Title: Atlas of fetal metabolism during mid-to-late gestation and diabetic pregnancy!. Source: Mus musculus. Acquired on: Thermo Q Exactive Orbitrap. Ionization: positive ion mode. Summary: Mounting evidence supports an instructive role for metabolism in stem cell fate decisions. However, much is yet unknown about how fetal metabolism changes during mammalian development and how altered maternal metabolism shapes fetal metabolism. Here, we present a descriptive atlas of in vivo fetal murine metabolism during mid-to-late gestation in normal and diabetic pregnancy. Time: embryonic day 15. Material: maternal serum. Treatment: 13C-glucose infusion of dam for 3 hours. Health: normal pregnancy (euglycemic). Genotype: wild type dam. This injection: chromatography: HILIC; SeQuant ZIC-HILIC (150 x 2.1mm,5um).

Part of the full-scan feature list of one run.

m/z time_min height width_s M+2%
265.0226 7.70 8.6e4 15 -
195.0874 7.70 6.5e4 37 -
174.0668 7.70 4.3e4 21 -
665.0724 7.75 3.8e5 15 -
661.5816 7.75 3.5e5 12 -
623.1333 7.75 3.1e5 24 -
76.0397 7.75 2.8e5 9 -
308.0901 7.75 2.4e5 74 -
339.0339 7.75 2.4e5 15 -
498.0579 7.75 1.8e5 18 -
331.5452 7.75 1.7e5 12 -
328.0805 7.75 1.4e5 24 -
618.1099 7.75 1.4e5 15 -
166.0256 7.75 1.0e5 21 -
271.5694 7.75 9.4e4 28 -
450.1011 7.75 8.6e4 27 -
73.5643 7.75 7.8e4 15 -
173.0632 7.75 6.5e4 27 -
97.9915 7.75 5.9e4 21 -
163.0709 7.75 5.1e4 21 -
203.1133 7.79 3.4e5 28 -
293.1238 7.79 3.3e5 25 -
818.1098 7.79 2.6e5 12 -
293.0549 7.79 2.6e5 15 -
82.7601 7.79 2.2e5 21 -
376.0629 7.79 2.0e5 24 -
287.0539 7.79 1.9e5 18 -
256.0572 7.79 1.7e5 18 -
461.1346 7.79 1.2e5 18 -
393.0438 7.79 1.2e5 18 -
348.0698 7.79 1.1e5 18 -
139.0175 7.79 9.8e4 24 -
88.0380 7.79 6.5e4 24 -
81.9958 7.79 4.4e4 15 -
220.0807 7.79 3.7e4 28 -
315.0857 7.84 3.6e5 40 -
420.1082 7.84 3.4e5 18 -
102.0542 7.84 3.4e5 31 -
645.6038 7.84 3.2e5 15 -
323.0543 7.84 2.4e5 18 -
175.0709 7.84 2.3e5 28 -
810.1209 7.84 2.2e5 15 -
649.0953 7.84 2.0e5 18 -
440.0805 7.84 1.8e5 18 -
247.0917 7.84 1.6e5 31 -
91.2858 7.84 1.4e5 24 -
331.1296 7.84 1.2e5 24 -
315.0277 7.84 1.2e5 22 -
391.1010 7.84 9.5e4 24 -
802.1324 7.84 9.0e4 21 -
400.2427 7.84 8.7e4 318 -
114.0550 7.84 7.7e4 34 -
313.1747 7.84 6.5e4 52 -
495.1297 7.84 6.1e4 22 -
105.0741 7.84 4.9e4 40 -
293.1287 7.90 3.5e5 25 -
293.1681 7.90 3.2e5 15 -
293.0697 7.90 3.1e5 31 -
499.0575 7.90 2.2e5 22 -
607.1563 7.90 2.2e5 22 -
374.1028 7.90 1.7e5 19 -
480.0842 7.90 1.6e5 15 -
943.1848 7.90 1.6e5 28 -
316.1265 7.90 1.5e5 12 -
78.7658 7.90 1.4e5 24 -
332.0926 7.90 1.4e5 19 -
330.9624 7.90 1.2e5 28 -
803.1327 7.90 1.1e5 18 -
102.0553 7.90 1.1e5 40 -
638.6144 7.90 1.0e5 19 -
71.7890 7.90 9.9e4 18 -
88.0387 7.90 9.6e4 31 -
280.2623 7.90 8.2e4 70 -
172.1157 7.90 7.8e4 83 -
125.9850 7.90 7.8e4 33 -
151.0701 7.90 6.0e4 19 -
73.5244 7.90 5.3e4 24 -
70.0647 7.90 4.6e4 18 -
337.0481 7.95 2.7e5 59 -
315.1332 7.95 2.7e5 25 -
222.0787 7.95 2.0e5 24 -
637.1138 7.95 1.6e5 21 -
314.9910 7.95 1.4e5 21 -
176.1640 7.95 1.2e5 34 -
176.0932 7.95 9.3e4 25 -
276.1950 7.95 9.2e4 194 -
123.0402 7.95 8.9e4 22 -
315.9220 7.95 7.2e4 28 -
106.0518 7.95 6.1e4 13 -
946.1835 7.95 5.3e4 22 -
86.0604 7.95 4.8e4 97 -
70.0136 7.95 4.3e4 12 -
315.1224 8.00 3.3e5 12 -
293.1620 8.00 2.1e5 40 -
161.0827 8.00 2.1e5 22 -
384.1134 8.00 1.8e5 28 -
490.1617 8.00 1.7e5 19 -
176.0768 8.00 1.6e5 19 -
180.1159 8.00 1.2e5 25 -
506.1386 8.00 1.2e5 22 -
